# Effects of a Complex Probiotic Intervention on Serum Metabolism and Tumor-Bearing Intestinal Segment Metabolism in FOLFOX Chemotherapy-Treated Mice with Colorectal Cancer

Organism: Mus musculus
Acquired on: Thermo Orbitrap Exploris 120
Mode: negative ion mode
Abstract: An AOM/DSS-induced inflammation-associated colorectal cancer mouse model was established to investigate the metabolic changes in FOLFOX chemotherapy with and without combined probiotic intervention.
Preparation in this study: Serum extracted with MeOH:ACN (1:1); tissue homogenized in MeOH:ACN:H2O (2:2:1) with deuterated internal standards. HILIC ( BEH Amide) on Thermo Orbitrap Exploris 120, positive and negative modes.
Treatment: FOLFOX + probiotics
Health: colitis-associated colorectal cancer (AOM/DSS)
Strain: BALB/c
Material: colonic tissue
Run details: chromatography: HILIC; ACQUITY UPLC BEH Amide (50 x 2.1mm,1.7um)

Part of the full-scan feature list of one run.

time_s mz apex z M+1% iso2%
99 199.037 7.7e5 - - -
99 114.019 4.3e5 - - -
99 429.295 4.2e5 - - -
99 396.107 4.1e5 - - -
99 213.066 4.1e5 - - -
99 820.614 2.7e5 1 51 -
99 843.658 2.6e5 1 46 -
99 817.597 1.8e5 - - -
99 163.061 1.8e5 - - -
99 469.192 1.7e5 - - -
99 195.810 1.6e5 - - -
99 158.988 1.4e5 - - -
99 369.088 1.4e5 - - -
99 199.804 1.4e5 - - -
100 117.055 9.0e5 - - -
100 818.594 4.2e5 1 65 -
100 764.596 3.7e5 - - -
100 201.033 2.8e5 - - -
100 841.641 2.6e5 1 51 -
100 332.075 2.3e5 - - -
100 197.807 2.2e5 - - -
100 324.122 1.9e5 - - -
100 72.009 1.8e5 - - -
100 112.015 1.7e5 - - -
100 208.060 1.7e5 - - -
100 359.094 1.6e5 - - -
100 296.099 5.7e5 - - -
100 815.626 4.0e5 1 53 -
100 295.061 3.7e5 - - -
100 293.064 3.3e5 - - -
100 256.012 2.9e5 - - -
100 320.084 2.3e5 - - -
100 817.640 2.2e5 1 45 -
100 227.201 1.8e5 - - -
100 120.020 1.4e5 - - -
100 365.232 1.3e5 - - -
101 790.569 7.8e5 1 76 -
101 151.039 6.1e5 - - -
101 405.263 4.9e5 1 24 -
101 588.359 4.1e5 - - -
101 415.280 3.9e5 - - -
101 561.340 3.4e5 - - -
101 525.364 3.1e5 - - -
101 828.620 2.4e5 1 44 -
101 257.088 2.1e5 - - -
101 107.050 1.9e5 - - -
101 435.208 1.3e5 - - -
101 113.035 1.3e5 - - -
102 792.584 1.2e6 1 52 17
102 84.620 6.0e5 - - -
102 144.030 4.6e5 - - -
102 822.511 4.5e5 1 55 -
102 214.108 3.8e5 - - -
102 159.029 3.4e5 - - -
102 865.505 3.2e5 1 51 -
102 381.096 2.9e5 - - -
102 275.031 2.8e5 - - -
102 158.060 2.7e5 - - -
102 272.056 2.2e5 - - -
102 248.012 2.2e5 - - -
102 226.030 2.0e5 - - -
102 813.465 1.7e5 - - -
102 839.487 1.6e5 - - -
102 778.569 1.3e5 - - -
102 115.040 9.4e5 - - -
102 382.080 6.1e5 - - -
102 88.004 6.0e5 - - -
102 177.040 5.2e5 - - -
102 253.048 4.7e5 - - -
102 364.069 3.4e5 - - -
102 142.050 3.4e5 - - -
102 453.153 3.3e5 - - -
102 849.531 3.3e5 1 63 -
102 148.043 2.9e5 - - -
102 228.027 2.2e5 - - -
102 811.467 2.0e5 - - -
102 840.484 1.7e5 - - -
102 97.040 1.7e5 - - -
102 831.621 1.6e5 - - -
102 826.606 1.5e5 - - -
102 853.606 1.5e5 - - -
102 929.563 1.4e5 - - -
102 187.097 1.3e5 - - -
103 155.001 1.2e6 - - -
103 687.545 5.0e5 1 35 -
103 203.022 3.9e5 - - -
103 892.618 3.2e5 1 52 -
103 795.493 2.8e5 1 36 65
103 775.594 2.8e5 1 54 -
103 327.134 2.5e5 - - -
103 154.050 1.9e5 - - -
103 112.040 1.9e5 - - -
103 218.005 1.8e5 - - -
103 903.589 1.5e5 - - -
103 184.061 1.5e5 - - -
104 361.124 1.0e6 - - -
104 875.574 3.7e5 1 47 -
104 81.949 3.7e5 - - -
104 84.951 3.6e5 - - -
104 838.484 3.5e5 - - -
104 819.538 3.0e5 1 52 -
104 846.559 2.8e5 - - -
104 518.360 2.3e5 - - -
104 835.511 2.2e5 1 48 -
104 837.594 1.9e5 - - -
104 824.509 1.8e5 - - -
104 939.625 1.5e5 - - -
104 82.060 1.4e5 - - -
104 803.589 1.3e6 1 54 -
104 84.620 1.3e6 - - -
104 762.540 9.2e5 - - -
104 805.599 8.1e5 1 37 51
104 735.518 7.6e5 1 54 -
104 843.583 6.7e5 1 55 -
104 80.965 6.7e5 - - -
104 84.732 5.1e5 - - -
104 859.555 4.4e5 1 57 -
104 786.575 3.5e5 - - -
104 723.518 2.6e5 1 51 -
104 813.540 2.3e5 - - -
104 798.575 1.8e5 - - -
104 616.469 1.8e5 - - -
104 862.530 1.7e5 - - -
104 891.571 1.7e5 - - -
104 819.493 1.4e5 - - -
104 641.088 1.3e5 - - -
105 229.155 1.2e6 - - -
105 747.563 9.4e5 1 43 -
105 146.027 7.7e5 - - -
105 110.975 3.5e5 - - -
105 366.134 3.4e5 - - -
105 235.973 2.2e5 - - -
105 347.108 2.1e5 - - -
105 179.037 1.6e5 - - -
105 566.380 1.5e5 - - -
105 630.375 1.5e5 - - -
105 364.123 1.4e5 - - -
106 492.344 6.8e5 1 34 -
106 979.630 6.6e5 1 62 21
106 626.344 6.4e5 1 41 -
106 929.514 3.6e5 1 66 -
106 138.055 3.2e5 - - -
106 750.539 3.1e5 1 63 -
106 893.549 3.0e5 1 61 -
106 148.007 2.9e5 - - -
106 392.180 2.7e5 - - -
106 629.319 2.4e5 - - -
106 162.022 1.5e5 - - -
106 209.045 1.3e5 - - -
106 222.037 1.2e5 - - -
106 869.552 1.5e6 1 54 25
106 605.319 8.4e5 1 37 -
106 578.300 6.3e5 1 31 30
106 490.328 5.8e5 1 25 -
106 371.242 5.4e5 1 21 -
106 564.365 3.9e5 - - -
106 359.066 3.8e5 - - -
106 733.548 3.6e5 1 55 -
106 362.041 3.3e5 - - -
106 313.041 3.2e5 - - -
106 335.022 2.5e5 - - -
106 219.977 2.4e5 - - -
106 455.176 2.3e5 - - -
106 378.015 2.3e5 - - -
106 895.566 2.3e5 - - -
106 933.545 2.3e5 - - -
106 604.322 2.0e5 - - -
106 641.355 1.9e5 - - -
106 469.090 1.8e5 - - -
106 172.957 1.8e5 - - -
106 897.585 1.7e5 - - -
106 236.991 1.6e5 - - -
107 585.350 6.1e5 - - -
107 867.537 5.8e5 1 50 -
107 485.090 5.5e5 1 20 -
107 98.394 4.6e5 - - -
107 183.027 3.6e5 - - -
107 434.238 3.2e5 - - -
107 546.316 2.8e5 - - -
107 340.059 2.6e5 - - -
107 549.290 2.5e5 - - -
107 565.265 1.7e5 - - -
107 540.325 1.7e5 - - -
107 307.075 1.5e5 - - -
107 119.016 1.5e5 - - -
108 907.529 1.4e6 1 67 -
108 528.308 9.7e5 1 34 -
108 130.014 8.3e5 - - -
108 272.095 8.3e5 2 38 -
108 488.313 7.4e5 1 29 -
108 541.324 7.1e5 1 28 -
108 527.309 3.9e5 - - -
108 563.248 3.6e5 - - -
108 656.337 3.5e5 - - -
108 486.297 3.4e5 - - -
108 740.368 3.3e5 - - -
108 386.075 3.2e5 - - -
108 725.396 2.5e5 - - -
108 520.256 2.4e5 - - -
108 187.040 1.5e5 - - -
108 388.178 1.5e6 1 17 -
108 913.575 7.2e5 1 60 -
108 967.549 6.6e5 1 53 -
108 654.323 6.5e5 1 31 -
108 544.299 5.4e5 - - -
108 547.274 5.4e5 - - -
108 98.171 5.4e5 - - -
108 526.294 4.3e5 - - -
108 925.601 4.1e5 - - -
108 693.380 4.1e5 - - -
108 581.319 4.0e5 - - -
108 630.385 3.9e5 - - -
108 560.274 3.9e5 - - -
108 423.153 3.7e5 - - -
108 927.616 3.7e5 - - -
108 843.536 3.6e5 - - -
108 970.522 3.5e5 - - -
108 275.022 3.5e5 - - -
108 983.522 3.1e5 - - -
108 262.111 2.9e5 - - -
108 666.361 2.8e5 - - -
108 104.034 2.7e5 - - -
108 525.294 2.6e5 - - -
108 545.198 2.6e5 - - -
108 943.503 2.4e5 - - -
108 986.493 2.3e5 - - -
108 454.118 1.8e5 - - -
108 389.289 1.8e5 - - -
108 286.103 1.6e5 - - -
108 227.066 1.6e5 - - -
108 118.014 1.6e5 - - -
108 125.899 1.4e5 - - -
108 452.103 1.2e5 - - -
108 160.040 1.2e5 - - -
109 578.343 1.5e6 1 36 -
109 109.040 8.4e5 - - -
109 83.025 5.6e5 - - -
109 142.025 5.0e5 - - -
109 121.029 4.8e5 - - -
109 111.947 4.1e5 - - -
109 615.233 3.7e5 - - -
109 226.082 3.3e5 - - -
109 554.302 2.7e5 - - -
109 86.024 2.7e5 - - -
109 588.214 2.5e5 - - -
109 1077.572 1.8e5 - - -
109 653.340 1.7e5 - - -
109 360.158 1.7e5 - - -
110 777.381 1.4e6 1 45 -
110 1029.572 1.3e6 1 63 30
110 596.285 1.2e6 1 27 -
110 247.111 1.1e6 - - -
110 977.586 1.1e6 1 58 -
110 293.175 1.1e6 1 22 -
110 450.297 1.0e6 1 30 -
110 79.957 8.9e5 - - -
110 73.029 7.4e5 - - -
110 612.259 6.7e5 - - -
110 871.528 6.3e5 1 69 -
110 899.586 5.4e5 - - -
110 599.259 5.2e5 - - -
110 572.241 4.8e5 - - -
110 190.017 4.5e5 - - -
110 1009.614 4.5e5 1 66 -
110 98.029 4.1e5 - - -
110 530.300 3.8e5 - - -
110 443.172 2.6e5 - - -
110 148.040 2.5e5 - - -
110 243.134 2.4e5 - - -
110 973.553 2.1e5 - - -
110 356.170 1.8e5 - - -
110 255.046 1.8e5 - - -
110 1035.628 1.8e5 - - -
110 236.104 1.5e5 - - -
110 951.571 1.2e6 1 50 16
110 832.509 9.7e5 - - -
110 478.292 6.6e5 - - -
110 92.726 6.0e5 - - -
110 855.499 5.1e5 1 85 -
110 499.277 4.8e5 - - -
110 95.280 4.2e5 - - -
110 95.025 3.8e5 - - -
110 534.257 3.3e5 - - -
110 92.837 3.0e5 - - -
110 845.551 2.9e5 - - -
110 781.500 2.2e5 - - -
110 241.046 1.9e5 - - -
110 95.392 1.9e5 - - -
110 610.404 1.6e5 - - -
111 962.558 1.5e6 1 44 -
111 808.509 1.3e6 1 41 -
111 1037.579 1.1e6 1 49 -
111 612.314 1.0e6 - - -
111 1009.548 7.7e5 - - -
111 210.016 7.6e5 - - -
111 90.059 6.9e5 - - -
111 74.035 4.9e5 - - -
111 873.576 4.6e5 - - -
111 688.298 4.1e5 - - -
111 608.391 4.1e5 - - -
111 652.310 3.9e5 - - -
111 386.162 2.9e5 - - -
111 90.171 2.8e5 - - -
111 796.509 2.8e5 - - -
111 537.232 2.7e5 - - -
111 177.990 2.0e5 - - -
111 830.493 1.5e5 - - -
111 782.495 1.5e6 1 40 -
111 258.054 1.3e6 - - -
111 1037.645 1.1e6 1 53 -
111 959.644 1.0e6 - - -
111 233.029 8.9e5 - - -
111 986.557 8.4e5 1 55 -
111 610.296 6.2e5 - - -
111 628.307 6.2e5 1 31 -
111 1011.562 5.1e5 - - -
111 275.008 5.0e5 - - -
111 488.089 4.7e5 1 27 -
111 205.028 4.5e5 - - -
111 179.032 4.2e5 - - -
111 626.268 4.2e5 - - -
111 853.591 4.1e5 - - -
111 276.036 2.9e5 - - -
111 699.383 2.4e5 - - -
111 119.034 2.2e5 - - -
111 777.573 2.2e5 - - -
111 258.024 2.1e5 - - -
111 249.002 1.9e5 - - -
111 379.211 1.8e5 - - -
111 191.013 1.7e5 - - -
111 367.098 1.6e5 - - -
111 131.993 1.3e5 - - -
112 250.950 1.5e6 1 11 -
112 100.004 1.4e6 - - -
112 784.509 7.1e5 1 39 -
112 848.402 6.3e5 1 38 -
112 272.040 6.2e5 - - -
112 476.276 6.1e5 - - -
112 224.067 5.9e5 - - -
112 414.125 5.4e5 - - -
112 321.049 5.2e5 - - -
112 250.057 4.2e5 - - -
112 606.375 4.1e5 - - -
112 309.014 4.1e5 - - -
112 938.558 4.0e5 - - -
112 251.977 3.7e5 - - -
112 293.036 3.6e5 - - -
112 756.391 3.2e5 - - -
112 422.266 3.0e5 - - -
112 434.266 2.9e5 - - -
112 534.354 2.8e5 - - -
112 169.061 2.3e5 - - -
112 250.038 1.9e5 - - -
112 114.936 1.6e5 - - -
112 277.050 1.6e5 - - -
113 583.335 1.2e6 - - -
113 624.385 5.9e5 1 29 -
113 621.386 5.5e5 - - -
113 556.318 5.3e5 - - -
113 508.339 4.8e5 - - -
113 236.041 4.7e5 - - -
113 664.378 3.8e5 - - -
113 759.366 3.6e5 - - -
113 985.547 3.2e5 - - -
113 831.499 3.1e5 - - -
113 607.373 2.9e5 - - -
113 158.082 2.6e5 - - -
113 261.090 2.3e5 - - -
113 126.030 2.2e5 - - -
113 626.395 1.9e5 - - -
113 115.998 1.5e5 - - -
113 395.032 1.4e5 - - -
113 521.259 6.6e5 1 29 -
113 568.360 6.3e5 - - -
113 758.495 3.7e5 - - -
113 72.993 3.4e5 - - -
113 171.040 2.8e5 - - -
113 704.361 2.7e5 - - -
113 215.018 2.2e5 - - -
113 272.070 1.6e5 - - -
114 441.087 1.4e6 1 27 -
114 788.419 1.2e6 - - -
114 506.323 8.4e5 - - -
114 457.061 8.1e5 - - -
114 349.075 7.8e5 - - -
114 365.049 5.5e5 - - -
114 366.104 4.0e5 - - -
114 760.510 3.6e5 1 64 -
114 405.203 2.3e5 - - -
114 596.356 2.1e5 - - -
114 512.267 1.3e5 - - -
115 281.050 1.3e6 1 11 -
115 610.370 1.3e6 1 32 -
115 687.185 1.1e6 1 38 -
115 263.039 9.9e5 - - -
115 280.066 7.9e5 - - -
115 578.344 7.6e5 1 41 -
115 352.123 6.7e5 - - -
115 305.046 5.8e5 - - -
115 914.436 5.3e5 1 50 -
